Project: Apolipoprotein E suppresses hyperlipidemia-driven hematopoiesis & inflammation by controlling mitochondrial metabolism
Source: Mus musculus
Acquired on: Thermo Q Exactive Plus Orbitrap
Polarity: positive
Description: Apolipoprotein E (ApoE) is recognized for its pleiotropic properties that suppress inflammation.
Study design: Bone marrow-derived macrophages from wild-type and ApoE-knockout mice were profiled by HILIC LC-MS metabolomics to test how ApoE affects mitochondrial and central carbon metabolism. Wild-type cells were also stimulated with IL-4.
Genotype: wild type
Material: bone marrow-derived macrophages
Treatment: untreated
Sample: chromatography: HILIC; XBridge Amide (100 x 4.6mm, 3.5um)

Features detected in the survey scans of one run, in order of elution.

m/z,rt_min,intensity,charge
350.0932,11.77,1.4e5,-
271.0779,11.77,1.2e5,-
438.1713,11.77,1.2e5,-
263.0614,11.77,1.0e5,-
104.9801,11.77,9.0e4,-
372.0749,11.77,8.6e4,-
134.9664,11.80,1.2e6,-
227.1137,11.80,8.7e5,1
194.9875,11.80,3.0e5,-
249.0959,11.80,2.8e5,-
216.9694,11.80,1.9e5,-
98.9187,11.80,1.1e5,-
122.9455,11.80,8.7e4,-
147.1623,11.80,6.9e4,-
64.0102,11.80,6.4e4,-
285.0432,11.80,5.5e4,-
156.9484,11.83,1.4e6,-
175.9930,11.83,4.4e5,-
238.9515,11.83,4.3e5,-
298.9723,11.83,1.8e5,-
238.0921,11.83,1.5e5,-
94.0526,11.83,1.3e5,-
412.1130,11.83,1.2e5,-
402.9571,11.83,1.2e5,-
266.1597,11.83,1.1e5,-
214.9070,11.83,9.8e4,-
254.9255,11.83,8.8e4,-
144.0656,11.83,6.5e4,-
320.9692,11.83,5.6e4,-
353.0927,11.86,5.5e5,1
320.9543,11.86,2.8e5,-
204.0865,11.86,2.0e5,-
464.1287,11.86,1.5e5,-
435.0959,11.86,1.3e5,-
186.0763,11.86,7.0e4,-
134.9665,11.89,1.2e6,-
216.9848,11.89,6.7e5,-
442.1466,11.89,3.2e5,1
473.1193,11.89,3.0e5,-
238.9666,11.89,1.9e5,-
347.0849,11.89,1.4e5,-
582.0599,11.89,1.3e5,-
196.9408,11.89,8.0e4,-
84.0572,11.89,7.2e4,-
495.1012,11.89,6.8e4,-
411.0515,11.89,6.7e4,-
205.0819,11.91,9.5e5,1
227.0638,11.91,2.2e5,-
560.0780,11.91,2.1e5,-
173.0210,11.91,1.6e5,-
197.9749,11.91,1.2e5,-
232.9586,11.91,9.3e4,-
271.0278,11.91,7.8e4,-
369.0666,11.91,6.3e4,-
376.0905,11.94,5.1e5,1
186.9885,11.94,2.8e5,-
249.0457,11.94,2.1e5,-
420.0544,11.94,1.5e5,-
195.0027,11.94,9.6e4,-
367.0871,11.94,7.5e4,-
278.9440,11.94,6.4e4,-
129.1386,11.97,3.7e5,-
235.0924,11.97,3.4e5,-
296.0973,11.97,2.9e5,-
398.0724,11.97,2.6e5,-
153.0634,11.97,2.3e5,-
172.9224,11.97,2.2e5,-
150.9404,11.97,1.7e5,-
345.1058,11.97,1.6e5,-
318.0794,11.97,1.3e5,-
433.1115,11.97,9.4e4,-
340.0612,11.97,7.8e4,-
63.9984,11.97,7.6e4,-
160.1807,11.97,6.9e4,-
138.9383,11.97,6.5e4,-
278.0869,11.97,5.4e4,-
267.0063,11.97,5.0e4,-
144.9275,12.00,4.4e5,-
96.9218,12.00,3.7e5,-
218.9432,12.00,2.8e5,-
104.9961,12.00,2.7e5,-
217.1047,12.00,2.4e5,-
112.8957,12.00,1.3e5,-
211.2731,12.00,1.0e5,-
340.1114,12.00,1.0e5,-
279.0563,12.00,7.6e4,-
191.0662,12.03,1.1e6,1
431.0725,12.03,2.5e5,-
318.1293,12.03,2.3e5,-
235.0302,12.03,2.2e5,-
213.0482,12.03,1.6e5,-
257.0121,12.03,1.0e5,-
453.0541,12.03,8.5e4,-
112.1122,12.08,6.0e4,-
84.0573,12.11,7.2e4,-
173.0784,12.14,1.1e5,-
790.0816,12.14,9.1e4,-
64.0218,12.14,5.9e4,-
276.1190,12.17,1.7e5,-
325.0430,12.20,1.1e6,1
